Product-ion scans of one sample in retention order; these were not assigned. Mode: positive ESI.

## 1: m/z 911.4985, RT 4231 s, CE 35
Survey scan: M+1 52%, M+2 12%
+++ (> 30 %): 549.104 | ++ (10–30 %): 423.484 522.379 663.334 681.354 748.998

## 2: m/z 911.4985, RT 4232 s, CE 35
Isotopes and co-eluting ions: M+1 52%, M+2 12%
+++ (> 30 %): 410.420 519.822 685.652 820.703 841.296 871.297 894.533 | ++ (10–30 %): 475.056 684.655 767.517 868.135 876.122 | + (≤ 10 %): 747.983

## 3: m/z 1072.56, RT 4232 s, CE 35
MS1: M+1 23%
+++ (> 30 %): 486.712 673.551 917.270 922.187

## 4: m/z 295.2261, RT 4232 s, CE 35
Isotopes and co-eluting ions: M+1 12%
+++ (> 30 %): 277.214 | + (≤ 10 %): 136.838 156.980 160.886 179.093 181.060 184.992 192.978 197.124 211.093 241.222 259.250

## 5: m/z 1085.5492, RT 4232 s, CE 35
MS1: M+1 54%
+++ (> 30 %): 412.925 779.529 1006.351 | ++ (10–30 %): 1024.297

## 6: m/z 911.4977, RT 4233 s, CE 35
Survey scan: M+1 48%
+++ (> 30 %): 597.431 623.096 779.437 | ++ (10–30 %): 410.016 547.363 633.605 794.605 801.301 831.526 848.354 857.347 893.765 | + (≤ 10 %): 615.216

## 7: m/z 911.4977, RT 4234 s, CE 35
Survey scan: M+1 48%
+++ (> 30 %): 611.717 745.946 780.151 876.192 894.421 | ++ (10–30 %): 485.745 594.217

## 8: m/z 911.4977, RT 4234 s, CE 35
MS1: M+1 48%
+++ (> 30 %): 668.442 813.109 881.689 888.415 | ++ (10–30 %): 302.316 861.538 869.136 | + (≤ 10 %): 381.455 665.687 782.978

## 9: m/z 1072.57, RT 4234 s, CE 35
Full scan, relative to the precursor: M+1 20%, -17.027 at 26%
+++ (> 30 %): 776.619

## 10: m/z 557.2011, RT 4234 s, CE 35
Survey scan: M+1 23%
+++ (> 30 %): 271.172 | + (≤ 10 %): 268.952 287.156 313.071 511.138 539.249

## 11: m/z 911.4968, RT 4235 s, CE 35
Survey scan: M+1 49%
+++ (> 30 %): 338.147 439.319 568.496 670.744 779.708 790.203 794.358 829.275 863.160 894.756 | ++ (10–30 %): 261.802 493.476 893.599

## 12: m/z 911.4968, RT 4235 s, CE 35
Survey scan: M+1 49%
+++ (> 30 %): 733.501 832.047

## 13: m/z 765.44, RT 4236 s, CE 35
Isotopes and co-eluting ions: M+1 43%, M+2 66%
+++ (> 30 %): 330.344 439.212 633.216 728.529 733.723 747.252 | ++ (10–30 %): 702.516

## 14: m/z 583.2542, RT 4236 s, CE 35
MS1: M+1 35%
+++ (> 30 %): 402.281 | ++ (10–30 %): 304.217 403.346 539.508 555.412 565.347 566.347 567.414 568.304 | + (≤ 10 %): 280.253 342.167 343.275 366.189 384.245 387.192 404.420 415.233 418.252 509.417 510.369 511.413 521.541 523.449 524.458 540.483 547.273 556.423 569.335

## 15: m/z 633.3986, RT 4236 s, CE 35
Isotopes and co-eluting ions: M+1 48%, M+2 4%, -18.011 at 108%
+++ (> 30 %): 583.175 615.340 | ++ (10–30 %): 300.042 359.284 451.738 464.146 481.450 587.589 597.656 601.015 | + (≤ 10 %): 410.229 448.371 480.337 543.586 566.086 569.167 591.672 596.613

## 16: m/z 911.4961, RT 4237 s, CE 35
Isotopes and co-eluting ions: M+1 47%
+++ (> 30 %): 392.246 468.026 488.715 640.667 749.426 781.178 782.475 895.624 | ++ (10–30 %): 334.201

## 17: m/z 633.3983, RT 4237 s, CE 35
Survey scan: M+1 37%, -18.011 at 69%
+++ (> 30 %): 465.282 480.191 587.438 592.857 597.468 601.334 615.298 | ++ (10–30 %): 412.427 418.478 427.172 470.477 494.375 528.191 554.567 560.043 569.609 570.858 583.454 599.945 612.921 616.430 618.638 | + (≤ 10 %): 372.358 401.347 480.969 482.427 573.351 582.675

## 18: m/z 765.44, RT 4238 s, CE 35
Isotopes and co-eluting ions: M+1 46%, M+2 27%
+++ (> 30 %): 324.082 597.503 | ++ (10–30 %): 618.313 746.831

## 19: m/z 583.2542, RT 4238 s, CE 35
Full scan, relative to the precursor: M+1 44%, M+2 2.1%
+++ (> 30 %): 402.253 | ++ (10–30 %): 304.103 403.220 511.501 539.408 555.494 565.360 566.411 568.254 | + (≤ 10 %): 280.259 342.232 357.400 358.378 374.245 385.273 387.360 404.269 509.448 510.462 512.523 521.485 522.624 523.425 538.076 540.373 556.580 567.231 569.238

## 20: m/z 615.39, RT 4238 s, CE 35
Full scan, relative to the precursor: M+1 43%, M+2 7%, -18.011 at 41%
+++ (> 30 %): 583.315 597.197 | ++ (10–30 %): 246.730 334.285 363.959 490.704 510.135 543.736 545.050 561.628 582.065 | + (≤ 10 %): 293.116 300.216 351.187 389.087 399.234 421.746 439.106 529.594 537.371 555.811 580.519

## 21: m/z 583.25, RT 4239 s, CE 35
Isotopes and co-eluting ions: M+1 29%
+++ (> 30 %): 402.278 | ++ (10–30 %): 304.255 403.329 539.491 555.444 565.388 566.397 567.417 568.373 | + (≤ 10 %): 280.157 342.177 343.186 356.243 358.308 366.340 374.193 384.317 387.341 404.322 416.414 509.314 510.364 511.467 521.346 522.335 523.352 547.419 556.395

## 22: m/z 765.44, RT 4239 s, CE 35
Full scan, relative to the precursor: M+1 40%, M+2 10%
+++ (> 30 %): 439.190 521.580 709.076 726.609 735.507 747.130 | ++ (10–30 %): 475.392 692.384 | + (≤ 10 %): 535.460

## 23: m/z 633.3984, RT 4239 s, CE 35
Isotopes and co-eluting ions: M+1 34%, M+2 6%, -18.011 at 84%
+++ (> 30 %): 482.278 557.545 601.302 614.880 | ++ (10–30 %): 433.440 478.412 480.785 541.166 567.768 577.067 599.337 | + (≤ 10 %): 249.090 313.138 357.060

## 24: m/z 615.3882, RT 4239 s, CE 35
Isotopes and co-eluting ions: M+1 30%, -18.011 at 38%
+++ (> 30 %): 597.398 | ++ (10–30 %): 476.471 541.926 579.204 582.360 583.406 | + (≤ 10 %): 234.993 325.136 345.238 349.064 414.492 421.273 438.379 451.140 459.729 463.058 463.935 510.199 581.511 587.355 595.501 596.321 598.147

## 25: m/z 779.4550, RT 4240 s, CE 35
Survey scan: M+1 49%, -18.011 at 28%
+++ (> 30 %): 504.888 677.963 759.646 | ++ (10–30 %): 344.128 667.065 706.913

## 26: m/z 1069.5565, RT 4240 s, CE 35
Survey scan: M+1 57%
+++ (> 30 %): 360.176 643.817 803.614 979.865 | ++ (10–30 %): 433.732 693.380

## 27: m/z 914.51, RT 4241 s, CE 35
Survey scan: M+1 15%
+++ (> 30 %): 810.690 823.685 878.466 889.091

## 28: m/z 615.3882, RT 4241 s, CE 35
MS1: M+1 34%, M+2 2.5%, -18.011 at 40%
+++ (> 30 %): 597.466 | ++ (10–30 %): 579.354 582.360 583.373 596.800 | + (≤ 10 %): 193.233 234.123 287.218 290.337 300.240 330.165 338.392 351.224 362.063 391.127 421.405 432.517 434.470 439.438 465.153 483.988 523.778 533.712 552.423 560.348 561.673 568.374 598.363

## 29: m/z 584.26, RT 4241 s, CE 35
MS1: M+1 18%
+++ (> 30 %): 402.226 403.271 | ++ (10–30 %): 304.267 404.343 510.409 539.359 555.422 565.355 566.367 568.422 | + (≤ 10 %): 280.250 343.263 356.246 358.240 366.341 374.225 384.282 387.299 511.503 521.339 522.480 523.286 524.479 540.370 547.306 556.380 567.476 569.489

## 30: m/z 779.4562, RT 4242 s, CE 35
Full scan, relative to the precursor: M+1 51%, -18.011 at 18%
+++ (> 30 %): 237.942 439.320 761.272 | ++ (10–30 %): 304.786 762.524 | + (≤ 10 %): 464.988

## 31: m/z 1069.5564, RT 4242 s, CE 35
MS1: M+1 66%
+++ (> 30 %): 687.281

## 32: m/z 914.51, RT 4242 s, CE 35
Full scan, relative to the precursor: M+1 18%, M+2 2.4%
+++ (> 30 %): 765.955 861.396

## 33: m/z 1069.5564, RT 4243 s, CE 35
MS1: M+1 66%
+++ (> 30 %): 432.894 619.192 762.793

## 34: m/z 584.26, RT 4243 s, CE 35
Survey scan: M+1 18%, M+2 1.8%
+++ (> 30 %): 402.247 403.315 565.345 | ++ (10–30 %): 304.227 510.377 511.416 539.473 555.277 556.349 566.407 568.429 | + (≤ 10 %): 280.154 342.233 357.197 366.245 374.299 384.287 387.154 404.317 512.324 521.383 523.372 524.425 540.485 547.290 548.352 567.546 569.263

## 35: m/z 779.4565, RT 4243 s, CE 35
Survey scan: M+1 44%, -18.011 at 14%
+++ (> 30 %): 382.984 439.417 457.004 478.943 597.106 602.787 615.665 617.140 760.602 | ++ (10–30 %): 295.174 746.331 | + (≤ 10 %): 421.471 762.061

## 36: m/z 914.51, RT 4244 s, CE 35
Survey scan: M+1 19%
+++ (> 30 %): 877.770

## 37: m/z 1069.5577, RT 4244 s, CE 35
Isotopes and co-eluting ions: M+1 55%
+++ (> 30 %): 406.999 686.477 907.423

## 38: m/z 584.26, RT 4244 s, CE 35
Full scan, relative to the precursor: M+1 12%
+++ (> 30 %): 402.338 403.279 | ++ (10–30 %): 304.166 404.343 510.382 511.434 539.427 555.402 565.400 566.361 568.465 | + (≤ 10 %): 280.209 342.167 356.366 358.269 366.357 374.224 384.288 387.126 416.412 512.395 521.444 522.587 540.372 547.443 556.429 567.609 569.319

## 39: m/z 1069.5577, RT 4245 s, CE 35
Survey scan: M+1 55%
+++ (> 30 %): 326.455 330.335 410.603 603.339

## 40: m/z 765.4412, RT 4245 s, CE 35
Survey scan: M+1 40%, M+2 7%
+++ (> 30 %): 405.986 640.763 652.576 693.590 | + (≤ 10 %): 332.114 625.472

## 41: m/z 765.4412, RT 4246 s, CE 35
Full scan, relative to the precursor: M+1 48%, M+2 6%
+++ (> 30 %): 419.254 606.679 693.380 713.291 | ++ (10–30 %): 565.435

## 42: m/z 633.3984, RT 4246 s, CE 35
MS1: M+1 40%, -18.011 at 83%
+++ (> 30 %): 381.330 616.376 | ++ (10–30 %): 223.218 287.077 480.309 517.161 553.393 557.552 598.393 600.284 602.216 | + (≤ 10 %): 198.880 292.327 315.265 408.792 440.919 477.360 479.151 584.401

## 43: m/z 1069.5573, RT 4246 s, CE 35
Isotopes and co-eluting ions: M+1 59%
+++ (> 30 %): 894.662 1052.475

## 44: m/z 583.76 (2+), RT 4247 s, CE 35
+++ (> 30 %): 402.269 403.291 | ++ (10–30 %): 304.287 511.480 539.423 555.411 565.325 566.403 568.383 | + (≤ 10 %): 280.148 342.300 343.269 356.279 358.311 366.305 374.236 384.208 385.173 404.396 510.382 521.378 522.459 523.435 540.395 547.463 556.454 567.587 569.406

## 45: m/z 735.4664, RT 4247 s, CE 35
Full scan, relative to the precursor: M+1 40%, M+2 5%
+++ (> 30 %): 396.212 491.539 521.395 633.209 664.416 717.418 | ++ (10–30 %): 447.989 718.088

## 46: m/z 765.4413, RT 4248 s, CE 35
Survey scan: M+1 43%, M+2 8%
+++ (> 30 %): 693.391 | ++ (10–30 %): 440.755 | + (≤ 10 %): 325.286 422.202 579.305 583.158 605.485 669.813 711.810 747.693 748.618

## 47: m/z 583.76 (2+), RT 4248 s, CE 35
+++ (> 30 %): 402.332 403.282 | ++ (10–30 %): 304.207 510.328 539.347 555.297 565.361 566.442 568.352 | + (≤ 10 %): 280.243 342.248 343.202 356.416 358.326 374.269 384.272 387.296 404.401 511.424 512.411 521.350 523.202 524.342 540.406 547.304 556.382 567.342 569.458

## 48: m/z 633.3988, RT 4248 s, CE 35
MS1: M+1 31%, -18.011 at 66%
+++ (> 30 %): 300.193 360.150 440.504 481.089 483.095 492.534 503.458 505.119 553.332 562.411 563.570 573.316 584.212 596.253 599.706 602.285 613.841 616.215 625.222 | ++ (10–30 %): 282.958 441.543 463.741 470.082 475.422 535.792 575.614 590.195 591.243

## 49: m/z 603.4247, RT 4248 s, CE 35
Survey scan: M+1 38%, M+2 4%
+++ (> 30 %): 439.203 | ++ (10–30 %): 421.270 456.683 | + (≤ 10 %): 203.088 207.237 245.285 273.212 299.286 369.399 381.206 439.909 462.165 480.136 559.443 567.365 568.067 582.796 585.265

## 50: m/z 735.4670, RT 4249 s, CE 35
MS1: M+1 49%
+++ (> 30 %): 345.266 439.691 456.901 717.374 | ++ (10–30 %): 519.019

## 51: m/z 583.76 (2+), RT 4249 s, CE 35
+++ (> 30 %): 402.278 403.278 | ++ (10–30 %): 304.222 511.427 539.356 555.429 565.312 566.327 568.430 | + (≤ 10 %): 280.248 305.266 342.324 343.298 356.325 358.306 366.372 374.193 384.216 404.352 510.327 521.375 523.546 524.408 540.467 547.425 556.419 567.672 569.381

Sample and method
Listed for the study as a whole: food metagenome, blank sample
MS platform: LTQ-FT (Thermo Fisher Scientific)
Run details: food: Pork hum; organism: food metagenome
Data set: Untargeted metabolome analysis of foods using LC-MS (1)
